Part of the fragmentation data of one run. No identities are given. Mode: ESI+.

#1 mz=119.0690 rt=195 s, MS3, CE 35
 Peak m/z INTENSITY
   59.778        14
   91.055        42
   92.058        65
  115.545        16
  119.069       100

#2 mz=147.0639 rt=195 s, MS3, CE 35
 Peak m/z INTENSITY
   50.259        56
   50.941        56
   51.054        49
   51.230        56
   52.629        51
   53.868        59
   53.874        52
   57.452        51
   58.527        52
   60.010        43
   64.015        42
   66.951        46
   68.331        50
   71.832        61
   72.103        63
   87.424        50
   99.797        57
  100.035        52
  109.045        55
  113.482        50
  115.222        58
  119.069       100
  132.259        64
  141.673        59
  141.902        58

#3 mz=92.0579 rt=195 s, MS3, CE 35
 Peak m/z INTENSITY
   54.934        81
   68.509        80
   87.007        85
   92.058       100

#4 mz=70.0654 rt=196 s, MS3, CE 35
 Peak m/z INTENSITY
   53.860         5
   70.065       100

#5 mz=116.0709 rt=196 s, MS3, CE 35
 Peak m/z INTENSITY
   82.001       100

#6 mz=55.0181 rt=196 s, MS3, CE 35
 Peak m/z INTENSITY
   55.176       100

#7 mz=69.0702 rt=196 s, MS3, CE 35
 Peak m/z INTENSITY
   52.988        94
   54.583       100

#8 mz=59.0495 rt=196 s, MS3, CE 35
 Peak m/z INTENSITY
   51.087       100
   53.012        93
   53.973        92

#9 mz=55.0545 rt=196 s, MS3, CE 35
 Peak m/z INTENSITY
   50.921        87
   51.091       100
   52.120        94
   52.290        85

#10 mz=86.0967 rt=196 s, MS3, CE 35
 Peak m/z INTENSITY
   50.071        10
   56.467        12
   56.863        10
   57.456        13
   57.547        10
   57.713        10
   60.845        10
   61.950        12
   65.548        10
   68.103        10
   69.070        13
   70.641        11
   80.921        14
   86.096       100

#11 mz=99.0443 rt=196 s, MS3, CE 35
 Peak m/z INTENSITY
   53.669        87
   53.878        77
   54.682        92
   56.069        88
   57.036        73
   57.223        74
   60.625        78
   61.578        94
   61.585        71
   63.501        76
   63.542        80
   63.635        92
   67.467       100
   70.227        93
   71.093        81
   77.898        81
   78.891        77
   79.083        72
   80.959        99
   81.383        87
   81.759        82
   82.870        87
   83.903        76
   90.961        91
   91.344        89
   91.962        82
   92.019        82
   92.523        90
   95.108        94

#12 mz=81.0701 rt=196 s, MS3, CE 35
 Peak m/z INTENSITY
   51.173        79
   52.012        77
   54.195        68
   55.124        98
   66.540        65
   71.417        66
   77.254        76
   77.995        70
   79.055        74
   81.070       100

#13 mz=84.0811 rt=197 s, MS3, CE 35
 Peak m/z INTENSITY
   55.054         6
   56.050        39
   67.054         3
   69.058         3
   77.016         2
   82.065         9
   84.081       100

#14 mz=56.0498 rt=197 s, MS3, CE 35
 Peak m/z INTENSITY
   50.986       100
   53.597        89

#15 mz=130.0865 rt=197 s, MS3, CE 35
 Peak m/z INTENSITY
   92.576       100

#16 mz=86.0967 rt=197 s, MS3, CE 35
 Peak m/z INTENSITY
   50.784        54
   86.097       100

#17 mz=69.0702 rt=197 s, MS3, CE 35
 Peak m/z INTENSITY
   53.247        78
   54.062        89
   54.272        83
   54.450        87
   54.464        99
   55.434        96
   55.576        80
   56.944        97
   58.163        90
   59.726       100
   61.376        84
   65.335        81

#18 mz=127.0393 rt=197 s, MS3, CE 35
 Peak m/z INTENSITY
   53.039        11
   55.018         3
  109.029         8
  117.416         3
  127.039       100

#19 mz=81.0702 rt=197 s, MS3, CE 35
 Peak m/z INTENSITY
   53.039        78
   53.452        11
   77.039        10
   79.054       100
   81.070        60

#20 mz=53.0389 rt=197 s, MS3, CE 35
 Peak m/z INTENSITY
   51.023       100
   53.039        32

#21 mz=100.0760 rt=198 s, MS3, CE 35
 Peak m/z INTENSITY
   56.050        41
   60.480         6
   82.065        10
  100.076       100

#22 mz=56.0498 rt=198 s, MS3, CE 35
 Peak m/z INTENSITY
   56.050       100

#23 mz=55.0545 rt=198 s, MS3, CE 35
 Peak m/z INTENSITY
   51.071        87
   51.236        96
   51.533        89
   52.217        88
   52.823       100

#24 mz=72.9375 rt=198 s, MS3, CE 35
 Peak m/z INTENSITY
   52.587        13
   55.935        46
   60.828        14
   63.846        13
   72.937       100

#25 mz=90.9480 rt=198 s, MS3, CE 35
 Peak m/z INTENSITY
   50.510       100
   59.321        80
   61.638        73
   62.500        77
   65.378        86
   68.389        89
   69.895        83
   70.604        75
   72.904        82
   72.938        97
   73.437       100
   74.062        76
   74.468        73
   76.350        79
   78.946        72
   81.509        92
   81.989        79
   86.443        95
   89.309        80

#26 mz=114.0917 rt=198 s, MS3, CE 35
 Peak m/z INTENSITY
   51.978        96
   52.918        99
   53.203        80
   54.208        80
   60.198        96
   60.619        87
   60.662        91
   62.541        98
   64.789        84
   65.705       100
   72.077        74
   75.670        82
   76.484        92
   79.019        80
   83.104        87
   83.564        84
   83.912        95
   86.655        82
   87.033        95
   88.681        95
   89.097        98
   90.584        86
   96.806        89
  100.050        86
  106.521        96

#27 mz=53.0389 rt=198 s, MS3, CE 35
 Peak m/z INTENSITY
   51.078       100
   51.320        98

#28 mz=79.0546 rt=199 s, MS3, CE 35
 Peak m/z INTENSITY
   57.022        70
   57.822        78
   70.308        80
   77.039       100

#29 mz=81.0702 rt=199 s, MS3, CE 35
 Peak m/z INTENSITY
   54.378        92
   58.141       100

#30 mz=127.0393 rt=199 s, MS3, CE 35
 Peak m/z INTENSITY
   53.039        11
   55.018         3
  109.029         8
  127.039       100

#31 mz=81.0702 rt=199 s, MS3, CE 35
 Peak m/z INTENSITY
   50.913        11
   53.039        77
   79.055       100
   81.070        79

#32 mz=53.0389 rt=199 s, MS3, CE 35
 Peak m/z INTENSITY
   51.023       100
   53.039        42

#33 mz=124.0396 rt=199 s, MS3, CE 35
 Peak m/z INTENSITY
   56.930         4
   75.373         4
   78.034        28
   80.050        48
   96.044        12
  108.269         4
  124.039       100

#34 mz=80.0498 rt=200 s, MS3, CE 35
 Peak m/z INTENSITY
   50.219         2
   53.039        17
   80.050       100

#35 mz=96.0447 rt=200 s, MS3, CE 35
 Peak m/z INTENSITY
   68.050        13
   78.034        22
   96.045       100

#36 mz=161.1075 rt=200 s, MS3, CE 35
 Peak m/z INTENSITY
   53.039         4
   55.054       100
   82.053         4
  107.061         3
  109.052         3
  132.068         7
  146.085         3
  161.107        15

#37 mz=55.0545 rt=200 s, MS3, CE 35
 Peak m/z INTENSITY
   50.622       100
   53.453        88

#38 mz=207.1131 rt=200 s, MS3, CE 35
 Peak m/z INTENSITY
   54.403        11
   55.055        16
  161.108       100
  178.268        13

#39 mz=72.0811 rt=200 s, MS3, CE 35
 Peak m/z INTENSITY
   53.039         7
   55.054       100
   56.050        18
   57.058        67
   72.081        22

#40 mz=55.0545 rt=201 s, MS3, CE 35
 Peak m/z INTENSITY
   52.435       100

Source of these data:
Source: Homo sapiens
MS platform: Thermo Fusion Tribrid Orbitrap
Study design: Untargeted metabolomics of human feces was used to find candidate activators of the aryl hydrocarbon receptor produced by gut microbiota. Feces came from people at risk for cardiovascular disease in a crossover feeding trial with defined diets.
Extract: 80% methanol with 0.1% formic acid
Material: feces
This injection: treatment: defined diet; chromatography: Reversed phase; BEH C18 column (2.1 × 100 mm, 1.7 µm particle size; )
Data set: Global profiling for human feces
